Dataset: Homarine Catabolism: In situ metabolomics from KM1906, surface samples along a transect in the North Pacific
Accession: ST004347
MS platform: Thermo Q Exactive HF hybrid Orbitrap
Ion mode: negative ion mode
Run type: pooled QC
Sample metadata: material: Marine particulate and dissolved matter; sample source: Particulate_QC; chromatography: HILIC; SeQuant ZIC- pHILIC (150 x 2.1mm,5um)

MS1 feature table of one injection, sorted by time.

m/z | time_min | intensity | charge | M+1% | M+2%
119.024 | 17.94 | 8.8e4 | - | - | -
192.911 | 17.94 | 5.7e4 | - | - | -
215.083 | 17.94 | 5.6e4 | - | - | -
206.163 | 17.94 | 4.8e4 | - | - | -
201.078 | 17.95 | 7.7e4 | - | - | -
203.936 | 17.95 | 5.9e4 | - | - | -
258.921 | 17.95 | 5.3e4 | - | - | -
325.185 | 17.97 | 5.3e4 | - | - | -
157.051 | 17.98 | 2.4e5 | - | - | -
202.073 | 17.98 | 1.1e5 | - | - | -
184.062 | 17.98 | 9.8e4 | - | - | -
228.089 | 17.98 | 8.9e4 | - | - | -
200.094 | 17.98 | 6.7e4 | - | - | -
141.965 | 17.98 | 5.6e4 | - | - | -
103.039 | 17.98 | 4.8e4 | - | - | -
87.044 | 18.00 | 4.1e5 | - | - | -
263.912 | 18.00 | 8.4e4 | - | - | -
161.046 | 18.01 | 1.0e5 | - | - | -
146.035 | 18.01 | 9.8e4 | - | - | -
108.056 | 18.01 | 7.0e4 | - | - | -
100.039 | 18.01 | 6.2e4 | - | - | -
216.089 | 18.01 | 6.2e4 | - | - | -
337.906 | 18.01 | 4.6e4 | - | - | -
114.933 | 18.03 | 5.8e4 | - | - | -
108.038 | 18.03 | 4.7e4 | - | - | -
283.630 | 18.04 | 5.6e4 | - | - | -
111.936 | 18.04 | 5.3e4 | - | - | -
227.042 | 18.07 | 7.8e4 | - | - | -
152.046 | 18.07 | 5.8e4 | - | - | -
114.934 | 18.07 | 4.9e4 | - | - | -
249.970 | 18.07 | 4.6e4 | - | - | -
173.083 | 18.09 | 7.5e4 | - | - | -
115.003 | 18.11 | 6.3e4 | - | - | -
180.958 | 18.11 | 5.7e4 | - | - | -
61.001 | 18.14 | 2.5e5 | - | - | -
212.133 | 18.14 | 1.1e5 | - | - | -
146.035 | 18.14 | 5.9e4 | - | - | -
185.010 | 18.14 | 4.8e4 | - | - | -
134.984 | 18.15 | 4.8e4 | - | - | -
124.015 | 18.15 | 4.8e4 | - | - | -
131.082 | 18.17 | 1.6e5 | - | - | -
223.093 | 18.18 | 8.2e4 | - | - | -
92.966 | 18.18 | 5.1e4 | - | - | -
138.092 | 18.20 | 1.3e5 | - | - | -
117.018 | 18.23 | 7.2e4 | - | - | -
134.071 | 18.23 | 6.4e4 | - | - | -
143.070 | 18.24 | 6.2e4 | - | - | -
157.000 | 18.27 | 4.5e4 | - | - | -
61.017 | 18.29 | 2.7e5 | - | - | -
66.009 | 18.29 | 2.3e5 | - | - | -
61.001 | 18.29 | 2.0e5 | - | - | -
95.024 | 18.29 | 1.9e5 | - | - | -
172.062 | 18.29 | 1.3e5 | - | - | -
113.035 | 18.29 | 1.2e5 | - | - | -
146.071 | 18.29 | 1.1e5 | - | - | -
212.235 | 18.29 | 1.0e5 | - | - | -
67.029 | 18.29 | 9.3e4 | - | - | -
166.061 | 18.29 | 8.0e4 | - | - | -
258.944 | 18.29 | 5.7e4 | - | - | -
184.062 | 18.29 | 5.3e4 | - | - | -
61.017 | 18.30 | 1.1e5 | - | - | -
173.957 | 18.30 | 1.0e5 | - | - | -
173.977 | 18.30 | 5.0e4 | - | - | -
214.080 | 18.32 | 4.1e5 | - | - | -
214.933 | 18.32 | 7.5e4 | - | - | -
136.978 | 18.32 | 7.0e4 | - | - | -
71.013 | 18.32 | 6.4e4 | - | - | -
72.008 | 18.32 | 4.9e4 | - | - | -
174.954 | 18.33 | 6.2e4 | - | - | -
146.035 | 18.35 | 7.3e4 | - | - | -
110.043 | 18.35 | 5.7e4 | - | - | -
165.040 | 18.35 | 5.4e4 | - | - | -
92.959 | 18.36 | 4.9e4 | - | - | -
228.089 | 18.38 | 6.0e4 | - | - | -
219.175 | 18.38 | 4.9e4 | - | - | -
227.202 | 18.38 | 4.5e4 | - | - | -
161.046 | 18.41 | 9.1e4 | - | - | -
164.046 | 18.41 | 7.4e4 | - | - | -
108.056 | 18.41 | 5.1e4 | - | - | -
123.019 | 18.42 | 5.5e4 | - | - | -
212.235 | 18.44 | 7.9e4 | - | - | -
220.944 | 18.44 | 6.0e4 | - | - | -
192.951 | 18.45 | 8.3e4 | - | - | -
67.029 | 18.45 | 7.3e4 | - | - | -
166.952 | 18.45 | 5.6e4 | - | - | -
72.992 | 18.45 | 4.9e4 | - | - | -
113.035 | 18.47 | 5.2e4 | - | - | -
170.027 | 18.47 | 5.0e4 | - | - | -
141.965 | 18.48 | 4.8e4 | - | - | -
198.955 | 18.50 | 1.1e5 | - | - | -
142.962 | 18.50 | 7.8e4 | - | - | -
61.116 | 18.50 | 7.0e4 | - | - | -
111.936 | 18.50 | 6.8e4 | - | - | -
103.039 | 18.53 | 5.5e4 | - | - | -
131.035 | 18.54 | 2.2e5 | - | - | -
202.073 | 18.54 | 1.1e5 | - | - | -
160.051 | 18.54 | 1.0e5 | - | - | -
190.073 | 18.54 | 6.8e4 | - | - | -
116.024 | 18.54 | 6.3e4 | - | - | -
108.056 | 18.54 | 5.8e4 | - | - | -
135.055 | 18.54 | 5.5e4 | - | - | -
94.029 | 18.56 | 6.7e4 | - | - | -
146.024 | 18.56 | 4.6e4 | - | - | -
139.050 | 18.57 | 5.4e4 | - | - | -
283.630 | 18.57 | 5.3e4 | - | - | -
258.921 | 18.59 | 6.9e4 | - | - | -
84.019 | 18.59 | 5.5e4 | - | - | -
168.948 | 18.59 | 5.0e4 | - | - | -
198.905 | 18.60 | 4.8e4 | - | - | -
164.046 | 18.62 | 5.6e4 | - | - | -
264.943 | 18.62 | 5.0e4 | - | - | -
136.978 | 18.63 | 6.5e4 | - | - | -
100.039 | 18.63 | 6.2e4 | - | - | -
98.966 | 18.63 | 6.2e4 | - | - | -
61.036 | 18.63 | 5.2e4 | - | - | -
61.008 | 18.63 | 5.1e4 | - | - | -
318.858 | 18.65 | 1.5e5 | - | - | -
94.963 | 18.65 | 1.4e5 | - | - | -
212.240 | 18.65 | 8.9e4 | - | - | -
174.954 | 18.65 | 4.7e4 | - | - | -
178.915 | 18.66 | 1.7e5 | - | - | -
212.019 | 18.66 | 1.1e5 | - | - | -
227.045 | 18.66 | 9.5e4 | - | - | -
193.973 | 18.66 | 7.4e4 | - | - | -
134.984 | 18.66 | 6.3e4 | - | - | -
114.934 | 18.66 | 4.9e4 | - | - | -
340.827 | 18.68 | 6.3e4 | - | - | -
134.986 | 18.68 | 5.4e4 | - | - | -
68.024 | 18.69 | 5.9e4 | - | - | -
100.984 | 18.71 | 2.4e5 | - | - | -
80.011 | 18.71 | 8.0e4 | - | - | -
112.998 | 18.71 | 7.2e4 | - | - | -
135.035 | 18.71 | 6.8e4 | - | - | -
173.977 | 18.71 | 5.4e4 | - | - | -
78.958 | 18.72 | 5.3e4 | - | - | -
214.080 | 18.74 | 3.8e5 | - | - | -
96.056 | 18.75 | 7.6e4 | - | - | -
146.035 | 18.75 | 7.5e4 | - | - | -
134.071 | 18.75 | 7.0e4 | - | - | -
113.035 | 18.75 | 5.5e4 | - | - | -
220.944 | 18.75 | 4.7e4 | - | - | -
212.132 | 18.77 | 1.0e5 | - | - | -
148.112 | 18.77 | 9.3e4 | - | - | -
139.937 | 18.77 | 8.0e4 | - | - | -
173.046 | 18.77 | 6.8e4 | - | - | -
201.078 | 18.77 | 5.7e4 | - | - | -
198.078 | 18.79 | 6.5e4 | - | - | -
131.035 | 18.80 | 2.0e5 | - | - | -
133.059 | 18.80 | 6.8e4 | - | - | -
94.029 | 18.80 | 6.2e4 | - | - | -
84.019 | 18.80 | 5.5e4 | - | - | -
110.043 | 18.80 | 5.1e4 | - | - | -
98.035 | 18.80 | 4.7e4 | - | - | -
143.107 | 18.82 | 3.3e5 | - | - | -
184.937 | 18.82 | 1.9e5 | - | - | -
97.040 | 18.82 | 7.8e4 | - | - | -
186.933 | 18.82 | 7.2e4 | - | - | -
67.029 | 18.82 | 5.7e4 | - | - | -
161.046 | 18.82 | 5.7e4 | - | - | -
114.934 | 18.82 | 5.1e4 | - | - | -
141.000 | 18.83 | 2.2e5 | - | - | -
146.024 | 18.83 | 6.7e4 | - | - | -
156.000 | 18.85 | 1.3e5 | - | - | -
311.169 | 18.85 | 6.1e4 | - | - | -
71.013 | 18.85 | 5.6e4 | - | - | -
111.936 | 18.86 | 8.0e4 | - | - | -
109.941 | 18.88 | 1.5e5 | - | - | -
195.947 | 18.89 | 6.1e4 | - | - | -
174.067 | 18.91 | 5.1e4 | - | - | -
137.940 | 18.92 | 4.1e5 | - | - | -
118.040 | 18.92 | 3.5e5 | - | - | -
148.051 | 18.92 | 3.0e5 | - | - | -
90.009 | 18.92 | 2.0e5 | - | - | -
227.057 | 18.94 | 1.2e5 | - | - | -
173.977 | 18.94 | 7.0e4 | - | - | -
212.876 | 18.97 | 1.4e5 | - | - | -
174.974 | 18.97 | 7.2e4 | - | - | -
263.912 | 18.97 | 5.5e4 | - | - | -
325.185 | 18.98 | 5.3e4 | - | - | -
85.028 | 19.00 | 7.3e4 | - | - | -
63.961 | 19.00 | 5.5e4 | - | - | -
124.020 | 19.00 | 5.3e4 | - | - | -
94.963 | 19.01 | 1.3e5 | - | - | -
228.933 | 19.01 | 6.6e4 | - | - | -
115.003 | 19.01 | 5.1e4 | - | - | -
258.921 | 19.03 | 8.6e4 | - | - | -
116.949 | 19.03 | 7.7e4 | - | - | -
138.066 | 19.04 | 1.4e5 | - | - | -
201.078 | 19.04 | 7.6e4 | - | - | -
123.055 | 19.06 | 2.3e5 | - | - | -
111.055 | 19.06 | 1.8e5 | - | - | -
61.001 | 19.06 | 1.7e5 | - | - | -
67.029 | 19.06 | 1.3e5 | - | - | -
69.008 | 19.06 | 7.9e4 | - | - | -
184.062 | 19.06 | 7.1e4 | - | - | -
164.082 | 19.06 | 6.8e4 | - | - | -
103.039 | 19.06 | 6.7e4 | - | - | -
250.922 | 19.06 | 5.6e4 | - | - | -
172.007 | 19.07 | 5.6e4 | - | - | -
87.019 | 19.07 | 5.0e4 | - | - | -
165.018 | 19.09 | 7.7e4 | - | - | -
136.978 | 19.09 | 5.8e4 | - | - | -
212.132 | 19.10 | 1.1e5 | - | - | -
121.051 | 19.13 | 3.7e5 | - | - | -
135.019 | 19.13 | 5.9e4 | - | - | -
175.062 | 19.15 | 2.3e5 | - | - | -
108.019 | 19.15 | 1.7e5 | - | - | -
187.062 | 19.15 | 1.5e5 | - | - | -
127.050 | 19.15 | 8.7e4 | - | - | -
191.057 | 19.15 | 8.2e4 | - | - | -
61.009 | 19.15 | 6.1e4 | - | - | -
141.965 | 19.15 | 4.9e4 | - | - | -
122.035 | 19.16 | 4.3e5 | - | - | -
92.024 | 19.16 | 3.9e5 | - | - | -
163.062 | 19.16 | 3.9e5 | - | - | -
136.051 | 19.16 | 3.9e5 | - | - | -
134.035 | 19.16 | 3.9e5 | - | - | -
171.067 | 19.16 | 3.6e5 | - | - | -
82.029 | 19.16 | 3.4e5 | - | - | -
120.056 | 19.16 | 3.4e5 | - | - | -
105.045 | 19.16 | 3.3e5 | - | - | -
131.035 | 19.16 | 3.1e5 | - | - | -
157.051 | 19.16 | 2.8e5 | - | - | -
150.066 | 19.16 | 2.3e5 | - | - | -
162.066 | 19.16 | 2.2e5 | - | - | -
125.035 | 19.16 | 2.2e5 | - | - | -
95.024 | 19.16 | 2.1e5 | - | - | -
121.040 | 19.16 | 2.0e5 | - | - | -
177.077 | 19.16 | 1.3e5 | - | - | -
99.019 | 19.16 | 1.1e5 | - | - | -
134.071 | 19.16 | 1.0e5 | - | - | -
201.078 | 19.16 | 9.5e4 | - | - | -
113.034 | 19.16 | 8.0e4 | - | - | -
120.019 | 19.16 | 6.7e4 | - | - | -
161.082 | 19.16 | 6.0e4 | - | - | -
183.945 | 19.16 | 5.9e4 | - | - | -
179.057 | 19.16 | 5.7e4 | - | - | -
61.036 | 19.16 | 5.4e4 | - | - | -
107.024 | 19.18 | 2.7e5 | - | - | -
133.051 | 19.18 | 2.6e5 | - | - | -
66.009 | 19.18 | 2.5e5 | - | - | -
65.997 | 19.18 | 2.2e5 | - | - | -
186.078 | 19.18 | 2.0e5 | - | - | -
124.051 | 19.18 | 2.0e5 | - | - | -
172.062 | 19.18 | 1.5e5 | - | - | -
146.071 | 19.18 | 1.3e5 | - | - | -
190.073 | 19.18 | 1.3e5 | - | - | -
144.056 | 19.18 | 1.2e5 | - | - | -
216.089 | 19.18 | 1.1e5 | - | - | -
150.030 | 19.18 | 1.1e5 | - | - | -
165.077 | 19.18 | 1.0e5 | - | - | -
140.046 | 19.18 | 9.5e4 | - | - | -
135.055 | 19.18 | 9.4e4 | - | - | -
173.082 | 19.18 | 9.2e4 | - | - | -
139.050 | 19.18 | 9.0e4 | - | - | -
146.035 | 19.18 | 8.8e4 | - | - | -
138.030 | 19.18 | 8.4e4 | - | - | -
200.094 | 19.18 | 6.3e4 | - | - | -
135.030 | 19.18 | 6.1e4 | - | - | -
110.024 | 19.18 | 5.1e4 | - | - | -
135.067 | 19.18 | 4.7e4 | - | - | -
129.091 | 19.19 | 1.9e5 | - | - | -
118.040 | 19.21 | 3.4e5 | - | - | -
159.067 | 19.21 | 2.8e5 | - | - | -
160.051 | 19.21 | 1.5e5 | - | - | -
116.024 | 19.21 | 1.3e5 | - | - | -
133.040 | 19.21 | 1.3e5 | - | - | -
198.078 | 19.21 | 1.2e5 | - | - | -
161.046 | 19.21 | 1.0e5 | - | - | -
205.073 | 19.21 | 1.0e5 | - | - | -
96.056 | 19.21 | 9.8e4 | - | - | -
166.061 | 19.21 | 9.5e4 | - | - | -
188.057 | 19.21 | 9.2e4 | - | - | -
84.019 | 19.21 | 8.0e4 | - | - | -
193.073 | 19.21 | 7.7e4 | - | - | -
203.093 | 19.21 | 7.7e4 | - | - | -
185.083 | 19.21 | 7.6e4 | - | - | -
178.061 | 19.21 | 7.5e4 | - | - | -
158.035 | 19.21 | 7.3e4 | - | - | -
183.067 | 19.21 | 7.1e4 | - | - | -
111.936 | 19.21 | 6.8e4 | - | - | -
108.056 | 19.21 | 6.5e4 | - | - | -
176.046 | 19.21 | 6.3e4 | - | - | -
100.039 | 19.21 | 5.7e4 | - | - | -
151.050 | 19.21 | 5.3e4 | - | - | -
158.016 | 19.21 | 4.7e4 | - | - | -
250.922 | 19.21 | 4.6e4 | - | - | -
130.040 | 19.22 | 3.0e5 | - | - | -
189.078 | 19.22 | 2.2e5 | - | - | -
119.024 | 19.22 | 1.3e5 | - | - | -
118.941 | 19.22 | 6.1e4 | - | - | -
200.986 | 19.22 | 4.6e4 | - | - | -
149.046 | 19.24 | 1.8e5 | - | - | -
156.000 | 19.24 | 1.6e5 | - | - | -
173.046 | 19.24 | 1.3e5 | - | - | -
164.046 | 19.24 | 1.3e5 | - | - | -
152.046 | 19.24 | 1.2e5 | - | - | -
228.089 | 19.24 | 9.3e4 | - | - | -
123.019 | 19.24 | 7.9e4 | - | - | -
158.046 | 19.24 | 7.6e4 | - | - | -
72.992 | 19.24 | 6.7e4 | - | - | -
142.962 | 19.24 | 6.4e4 | - | - | -
156.056 | 19.24 | 6.2e4 | - | - | -
98.035 | 19.24 | 5.6e4 | - | - | -
80.011 | 19.25 | 5.8e4 | - | - | -
187.930 | 19.25 | 5.5e4 | - | - | -
61.027 | 19.25 | 4.5e4 | - | - | -
82.040 | 19.28 | 2.0e5 | - | - | -
98.955 | 19.28 | 6.7e4 | - | - | -
71.013 | 19.28 | 5.2e4 | - | - | -
65.013 | 19.30 | 3.6e5 | - | - | -
81.045 | 19.30 | 2.3e5 | - | - | -
110.035 | 19.30 | 2.0e5 | - | - | -
97.040 | 19.30 | 1.2e5 | - | - | -
192.951 | 19.30 | 8.3e4 | - | - | -
104.024 | 19.30 | 7.6e4 | - | - | -
212.240 | 19.30 | 7.3e4 | - | - | -
103.039 | 19.31 | 6.0e4 | - | - | -
211.912 | 19.33 | 2.4e5 | - | - | -
212.235 | 19.33 | 1.7e5 | - | - | -
69.008 | 19.33 | 8.9e4 | - | - | -
261.913 | 19.33 | 6.5e4 | - | - | -
134.986 | 19.33 | 5.3e4 | - | - | -
61.017 | 19.34 | 2.1e5 | - | - | -
195.947 | 19.37 | 7.0e4 | - | - | -
61.036 | 19.37 | 5.6e4 | - | - | -
193.972 | 19.39 | 8.4e4 | - | - | -
258.921 | 19.40 | 7.2e4 | - | - | -
135.035 | 19.40 | 6.2e4 | - | - | -
134.985 | 19.42 | 6.1e4 | - | - | -
116.079 | 19.43 | 5.1e4 | - | - | -
174.974 | 19.45 | 6.6e4 | - | - | -
100.039 | 19.45 | 4.6e4 | - | - | -
92.966 | 19.45 | 4.6e4 | - | - | -
263.912 | 19.47 | 5.9e4 | - | - | -
187.930 | 19.48 | 5.2e4 | - | - | -
124.051 | 19.50 | 1.3e5 | - | - | -
198.955 | 19.50 | 9.8e4 | - | - | -
116.024 | 19.50 | 5.5e4 | - | - | -
136.978 | 19.50 | 5.3e4 | - | - | -
108.056 | 19.50 | 4.8e4 | - | - | -
61.115 | 19.51 | 1.7e5 | - | - | -
93.019 | 19.51 | 4.5e4 | - | - | -
118.941 | 19.54 | 7.1e4 | - | - | -
141.000 | 19.57 | 2.1e5 | - | - | -
115.003 | 19.57 | 6.5e4 | - | - | -
158.016 | 19.57 | 5.7e4 | - | - | -
143.070 | 19.57 | 5.2e4 | - | - | -
158.975 | 19.57 | 5.1e4 | - | - | -
117.018 | 19.59 | 8.3e4 | - | - | -
76.997 | 19.59 | 7.9e4 | - | - | -
203.936 | 19.59 | 4.8e4 | - | - | -
146.035 | 19.60 | 1.2e5 | - | - | -
116.024 | 19.60 | 8.8e4 | - | - | -
172.007 | 19.60 | 5.6e4 | - | - | -
67.029 | 19.62 | 6.8e4 | - | - | -
165.040 | 19.62 | 6.4e4 | - | - | -
195.905 | 19.62 | 5.6e4 | - | - | -
63.961 | 19.62 | 4.6e4 | - | - | -
227.048 | 19.63 | 9.9e4 | - | - | -
98.966 | 19.65 | 5.6e4 | - | - | -
135.055 | 19.66 | 6.4e4 | - | - | -
87.019 | 19.66 | 4.7e4 | - | - | -
145.051 | 19.68 | 4.0e5 | - | - | -
66.009 | 19.68 | 2.4e5 | - | - | -
107.024 | 19.68 | 2.0e5 | - | - | -
124.051 | 19.68 | 1.6e5 | - | - | -
120.019 | 19.68 | 8.5e4 | - | - | -
173.046 | 19.68 | 8.3e4 | - | - | -
156.000 | 19.69 | 1.3e5 | - | - | -
161.046 | 19.69 | 1.0e5 | - | - | -
133.059 | 19.69 | 7.8e4 | - | - | -
214.933 | 19.69 | 7.5e4 | - | - | -
100.039 | 19.69 | 6.8e4 | - | - | -
165.077 | 19.69 | 4.8e4 | - | - | -
134.985 | 19.71 | 4.8e4 | - | - | -
134.071 | 19.74 | 9.2e4 | - | - | -
166.061 | 19.74 | 7.8e4 | - | - | -
141.000 | 19.75 | 2.1e5 | - | - | -
272.883 | 19.75 | 6.8e4 | - | - | -
214.081 | 19.77 | 3.4e5 | - | - | -
173.977 | 19.77 | 6.5e4 | - | - | -
110.043 | 19.78 | 7.7e4 | - | - | -
261.913 | 19.78 | 7.4e4 | - | - | -
195.947 | 19.78 | 6.9e4 | - | - | -
135.035 | 19.81 | 6.0e4 | - | - | -
157.086 | 19.83 | 4.7e4 | - | - | -
179.941 | 19.83 | 4.6e4 | - | - | -
227.050 | 19.84 | 8.4e4 | - | - | -
258.921 | 19.84 | 7.5e4 | - | - | -
112.998 | 19.84 | 7.4e4 | - | - | -
141.965 | 19.84 | 6.4e4 | - | - | -
107.024 | 19.86 | 2.4e5 | - | - | -
166.951 | 19.86 | 8.6e4 | - | - | -
138.030 | 19.86 | 8.5e4 | - | - | -
72.008 | 19.86 | 6.6e4 | - | - | -
165.018 | 19.86 | 6.1e4 | - | - | -
135.055 | 19.86 | 6.0e4 | - | - | -
145.051 | 19.87 | 4.0e5 | - | - | -
122.035 | 19.87 | 2.6e5 | - | - | -
